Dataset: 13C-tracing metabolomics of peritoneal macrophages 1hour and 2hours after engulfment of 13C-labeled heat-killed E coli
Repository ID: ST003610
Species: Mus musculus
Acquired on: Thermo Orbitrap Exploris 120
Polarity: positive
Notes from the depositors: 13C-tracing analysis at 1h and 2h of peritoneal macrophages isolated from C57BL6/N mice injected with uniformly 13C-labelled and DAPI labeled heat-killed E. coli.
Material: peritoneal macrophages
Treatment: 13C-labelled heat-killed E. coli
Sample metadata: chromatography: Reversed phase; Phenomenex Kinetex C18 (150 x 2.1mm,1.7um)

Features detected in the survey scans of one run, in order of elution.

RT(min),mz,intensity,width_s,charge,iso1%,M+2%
1.71,599.114,8.7e4,1,-,-,-
1.71,389.254,7.5e4,1,3,82,-
1.71,280.129,6.6e4,1,-,-,-
1.71,261.131,4.9e4,1,-,-,-
1.72,112.018,5.5e5,22,-,-,-
1.72,146.118,4.2e5,1,-,-,-
1.72,216.134,3.9e5,1,-,-,-
1.72,445.643,3.9e5,2,-,-,-
1.72,229.155,3.1e5,1,-,-,-
1.72,434.034,2.5e5,1,-,-,-
1.72,267.134,2.5e5,1,-,-,-
1.72,542.291,2.3e5,1,-,-,-
1.72,441.788,2.3e5,1,2,59,-
1.72,542.040,1.9e5,1,2,65,-
1.72,433.833,1.8e5,1,-,-,-
1.72,223.108,1.6e5,1,-,-,-
1.72,445.843,1.6e5,2,-,-,-
1.72,199.107,1.5e5,1,-,-,-
1.72,110.522,1.4e5,6,-,-,-
1.72,519.285,1.3e5,1,-,-,-
1.72,434.234,1.3e5,1,-,-,-
1.72,281.185,1.3e5,1,-,-,-
1.72,582.063,1.1e5,1,-,-,-
1.72,446.043,1.0e5,1,-,-,-
1.72,519.084,9.7e4,1,-,-,-
1.72,465.852,9.3e4,1,-,-,-
1.72,459.645,9.1e4,1,-,-,-
1.72,523.258,9.1e4,1,-,-,-
1.72,565.603,8.0e4,1,-,-,-
1.72,459.445,7.1e4,1,-,-,-
1.72,434.435,6.5e4,1,-,-,-
1.72,667.347,6.4e4,2,-,-,-
1.72,542.792,6.2e4,1,-,-,-
1.72,741.734,5.6e4,1,3,122,-
1.72,116.524,5.3e4,14,-,-,-
1.72,84.081,5.4e5,1,-,-,-
1.72,158.961,5.3e5,1,-,-,-
1.72,237.123,4.1e5,1,-,-,-
1.72,280.186,3.9e5,1,3,42,-
1.72,508.527,3.7e5,1,-,-,-
1.72,518.027,3.7e5,1,-,-,-
1.72,202.078,3.6e5,1,-,-,-
1.72,182.985,3.0e5,1,-,-,-
1.72,689.368,2.7e5,1,3,120,-
1.72,403.232,2.7e5,1,-,-,-
1.72,113.964,2.5e5,1,-,-,-
1.72,186.956,2.3e5,1,-,-,-
1.72,676.698,2.3e5,1,3,123,-
1.72,271.845,2.1e5,1,-,-,-
1.72,154.990,2.0e5,1,-,-,-
1.72,141.959,2.0e5,1,-,-,-
1.72,217.155,2.0e5,1,-,-,-
1.72,283.175,1.8e5,1,-,-,-
1.72,223.988,1.6e5,1,-,-,-
1.72,201.008,1.6e5,2,-,-,-
1.72,158.003,1.1e5,1,-,-,-
1.72,539.790,9.9e4,2,2,68,-
1.72,176.972,9.5e4,1,-,-,-
1.72,195.993,9.5e4,2,-,-,-
1.72,141.114,9.2e4,1,-,-,-
1.72,199.988,8.8e4,1,-,-,-
1.72,109.023,8.8e4,7,-,-,-
1.72,279.093,8.4e4,1,-,-,-
1.72,150.128,8.4e4,1,-,-,-
1.72,519.485,8.2e4,1,-,-,-
1.72,328.534,8.1e4,1,-,-,-
1.72,648.855,8.0e4,1,-,-,-
1.72,184.985,8.0e4,1,-,-,-
1.72,200.972,7.0e4,1,-,-,-
1.72,171.993,7.0e4,1,-,-,-
1.72,309.536,6.9e4,1,-,-,-
1.72,153.139,6.8e4,1,-,-,-
1.72,118.086,5.8e4,1,-,-,-
1.72,111.519,5.8e4,7,-,-,-
1.72,262.119,5.4e4,1,-,-,-
1.73,102.034,7.8e5,6,-,-,-
1.73,263.142,3.9e5,1,-,-,-
1.73,295.165,1.8e5,1,-,-,-
1.73,745.183,1.2e5,1,-,-,-
1.73,541.950,1.2e5,1,-,-,-
1.73,561.625,1.0e5,1,-,-,-
1.73,540.040,9.6e4,1,-,-,-
1.73,654.309,9.1e4,1,3,116,-
1.73,739.388,7.7e4,2,-,-,-
1.73,745.383,7.0e4,1,-,-,-
1.73,130.159,6.3e4,1,-,-,-
1.73,674.166,5.1e4,2,-,-,-
1.73,342.875,1.2e5,1,3,73,-
1.73,257.170,1.0e5,1,3,39,-
1.73,617.658,7.7e4,1,-,-,-
1.73,659.335,7.5e4,1,-,-,-
1.73,328.199,7.3e4,1,-,-,-
1.73,646.321,7.2e4,2,-,-,-
1.73,449.764,6.9e4,1,-,-,-
1.73,636.044,6.1e4,2,-,-,-
1.73,659.168,5.6e4,1,3,157,-
1.73,618.329,4.7e4,2,-,-,-
1.74,741.719,1.0e5,1,-,-,-
1.74,741.552,6.8e4,1,3,114,-
1.74,791.002,6.7e4,1,-,-,-
1.74,556.080,6.1e4,1,-,-,-
1.74,765.901,6.1e4,1,-,-,-
1.74,772.403,5.6e4,1,-,-,-
1.74,772.570,5.4e4,1,-,-,-
1.74,586.563,5.3e4,1,-,-,-
1.74,787.412,5.0e4,1,-,-,-
1.74,332.871,3.3e5,1,3,61,-
1.74,705.223,7.1e4,1,-,-,-
1.74,747.049,6.8e4,1,-,-,-
1.74,747.214,6.1e4,1,-,-,-
1.74,556.281,5.8e4,1,-,-,-
1.75,834.609,2.4e5,1,-,-,-
1.75,834.409,2.2e5,1,1,21,-
1.75,848.817,1.7e5,1,-,-,-
1.75,846.014,1.7e5,1,-,-,-
1.75,835.010,1.7e5,1,-,-,-
1.75,845.814,1.5e5,1,-,-,-
1.75,834.208,1.1e5,1,1,73,-
1.75,809.198,9.2e5,1,1,3,-
1.75,809.398,6.3e5,1,-,-,-
1.75,808.597,4.8e5,2,1,69,-
1.75,834.809,2.5e5,1,-,-,-
1.75,820.209,2.6e5,1,-,-,-
1.75,820.410,1.8e5,1,-,-,-
1.75,820.008,1.8e5,1,1,16,-
1.75,819.808,1.1e5,1,1,64,-
1.75,845.617,5.4e4,1,-,-,-
1.76,820.610,1.3e5,1,-,-,-
1.77,726.938,3.7e5,2,-,-,-
1.77,710.610,2.9e5,2,2,51,-
1.77,710.359,2.3e5,1,2,118,-
1.77,660.095,1.6e5,2,-,-,-
1.77,870.193,1.1e5,1,-,-,-
1.78,782.779,5.5e5,2,-,-,-
1.78,782.856,3.9e5,2,-,-,-
1.78,782.933,3.3e5,2,-,-,-
1.78,726.867,3.3e5,2,-,-,-
1.78,782.625,2.9e5,2,-,-,-
1.78,847.759,2.9e5,1,2,65,-
1.78,726.795,2.9e5,2,-,-,-
1.78,357.214,2.8e5,1,2,38,-
1.78,727.010,2.6e5,3,-,-,-
1.78,727.081,2.6e5,2,-,-,-
1.78,660.345,1.2e5,1,-,-,-
1.78,870.445,1.2e5,2,-,-,-
1.78,114.092,7.7e5,1,-,-,-
1.78,81.521,6.5e5,5,-,-,-
1.78,82.537,4.8e5,4,-,-,-
1.78,847.843,3.5e5,2,-,-,-
1.78,99.014,2.9e5,2,-,-,-
1.78,847.676,2.7e5,2,-,-,-
1.78,924.829,2.2e5,2,-,-,-
1.78,783.087,2.1e5,2,-,-,-
1.78,783.010,2.0e5,2,-,-,-
1.78,924.921,2.0e5,3,-,-,-
1.78,782.471,2.0e5,3,-,-,-
1.78,847.594,1.5e5,1,2,149,-
1.78,90.008,1.4e5,1,-,-,-
1.79,171.138,9.1e5,2,-,-,-
1.79,189.149,5.0e5,1,-,-,-
1.79,279.170,4.5e5,1,-,-,-
1.79,211.130,4.1e5,2,-,-,-
1.79,847.927,3.9e5,2,-,-,-
1.79,459.257,3.4e5,2,-,-,-
1.79,176.143,3.2e5,2,-,-,-
1.79,180.065,2.4e5,1,-,-,-
1.79,924.738,2.2e5,1,-,-,-
1.79,245.186,2.0e5,1,-,-,-
1.79,253.141,1.6e5,2,-,-,-
1.79,727.153,1.5e5,3,-,-,-
1.79,158.961,7.2e5,4,-,-,-
1.79,141.959,5.4e5,9,-,-,-
1.79,782.703,4.2e5,2,-,-,-
1.79,782.548,3.5e5,2,-,-,-
1.79,186.956,3.2e5,4,-,-,-
1.79,111.039,2.8e5,6,-,-,-
1.79,171.099,2.8e5,2,-,-,-
1.79,239.175,2.5e5,2,-,-,-
1.79,924.647,2.3e5,2,-,-,-
1.79,201.008,2.0e5,2,-,-,-
1.79,199.988,1.9e5,5,-,-,-
1.79,203.085,1.9e5,5,-,-,-
1.79,925.194,1.7e5,2,-,-,-
1.79,176.972,1.3e5,5,-,-,-
1.79,68.994,1.2e5,7,-,-,-
1.79,259.202,4.2e5,2,-,-,-
1.79,848.011,3.8e5,2,-,-,-
1.79,678.544,2.9e5,1,-,-,-
1.79,906.578,2.7e5,2,-,-,-
1.79,355.064,2.5e5,2,-,-,-
1.79,925.103,2.4e5,3,-,-,-
1.79,131.974,2.2e5,9,-,-,-
1.79,726.723,2.0e5,3,2,71,-
1.79,906.302,1.9e5,3,-,-,-
1.79,158.003,1.9e5,4,-,-,-
1.79,255.157,1.5e5,3,-,-,-
1.79,73.532,1.4e5,4,-,-,-
1.79,112.519,1.4e5,4,-,-,-
1.79,848.518,1.4e5,2,-,-,-
1.79,169.977,1.3e5,5,-,-,-
